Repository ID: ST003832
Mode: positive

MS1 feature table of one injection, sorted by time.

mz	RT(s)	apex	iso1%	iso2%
466.175	97	1.7e5	-	-
449.337	97	1.5e5	-	-
244.185	97	1.5e5	-	-
409.280	97	1.3e5	-	-
92.620	97	1.2e5	-	-
90.401	97	1.1e5	-	-
185.077	97	8.9e4	-	-
190.107	97	8.7e4	-	-
774.563	97	8.6e4	-	-
765.561	97	7.2e4	-	-
302.196	97	6.1e4	-	-
485.358	98	4.4e5	24	-
842.660	98	2.7e5	54	-
329.005	98	1.8e5	-	-
415.211	98	1.8e5	-	-
740.557	98	1.6e5	-	-
265.196	98	1.5e5	-	-
257.519	98	1.3e5	-	-
885.618	98	1.2e5	-	-
190.050	98	1.2e5	-	-
387.193	98	1.1e5	-	-
77.950	98	5.4e4	-	-
675.542	100	4.7e5	37	-
362.758	100	3.1e5	59	-
741.525	100	2.3e5	-	-
782.598	100	2.1e5	-	-
275.112	100	1.6e5	-	-
369.351	100	1.3e5	-	-
242.175	100	1.3e5	-	-
692.522	100	1.2e5	-	-
101.060	100	1.2e5	-	-
694.564	100	1.2e5	-	-
717.590	100	1.1e5	-	-
879.574	100	1.0e5	-	-
461.358	100	7.2e4	-	-
755.575	101	1.7e5	66	-
729.590	101	1.7e5	-	-
239.128	101	9.7e4	-	-
235.154	101	7.6e4	-	-
191.128	103	2.9e5	-	-
742.537	103	2.7e5	-	-
530.288	103	2.0e5	-	-
280.136	103	1.9e5	-	-
163.075	103	1.6e5	-	-
296.131	103	1.6e5	-	-
217.107	103	1.2e5	-	-
88.288	103	1.1e5	-	-
82.951	103	1.1e5	-	-
785.650	103	1.0e5	-	-
358.367	103	1.0e5	-	-
802.664	103	8.9e4	-	-
815.561	103	8.8e4	-	-
272.222	103	8.5e4	-	-
676.453	103	7.4e4	-	-
473.264	103	7.0e4	-	-
689.557	104	2.2e5	-	-
432.238	104	1.6e5	-	-
192.138	104	1.1e5	-	-
207.159	104	1.1e5	-	-
172.116	104	8.3e4	-	-
123.100	104	8.0e4	-	-
866.588	104	7.6e4	-	-
550.352	104	6.4e4	-	-
415.320	104	6.3e4	-	-
251.185	106	2.9e5	-	-
731.575	106	1.1e5	-	-
352.132	107	1.8e5	-	-
87.175	107	1.7e5	-	-
544.340	107	1.3e5	-	-
309.227	107	1.0e5	-	-
91.054	107	1.0e5	-	-
87.734	109	1.6e5	-	-
476.306	109	8.7e4	-	-
78.503	109	8.6e4	-	-
231.124	109	7.0e4	-	-
162.039	109	5.9e4	-	-
482.324	110	8.3e4	-	-
312.114	110	7.2e4	-	-
371.315	110	7.0e4	-	-
177.074	110	6.1e4	-	-
887.402	110	4.7e4	-	-
810.678	112	1.1e5	-	-
482.360	112	7.8e4	-	-
480.345	112	5.4e4	-	-
725.557	112	5.2e4	-	-
164.143	114	9.4e4	-	-
520.334	114	8.6e4	-	-
814.686	115	3.2e5	53	-
161.046	115	1.0e5	-	-
229.199	115	9.6e4	-	-
972.732	115	9.4e4	-	-
82.951	115	8.0e4	-	-
878.569	115	5.0e4	-	-
787.664	117	1.0e5	-	-
383.217	117	6.1e4	-	-
546.356	117	5.4e4	-	-
343.295	117	5.3e4	-	-
432.280	120	1.0e5	-	-
783.604	120	7.6e4	-	-
537.166	120	7.0e4	-	-
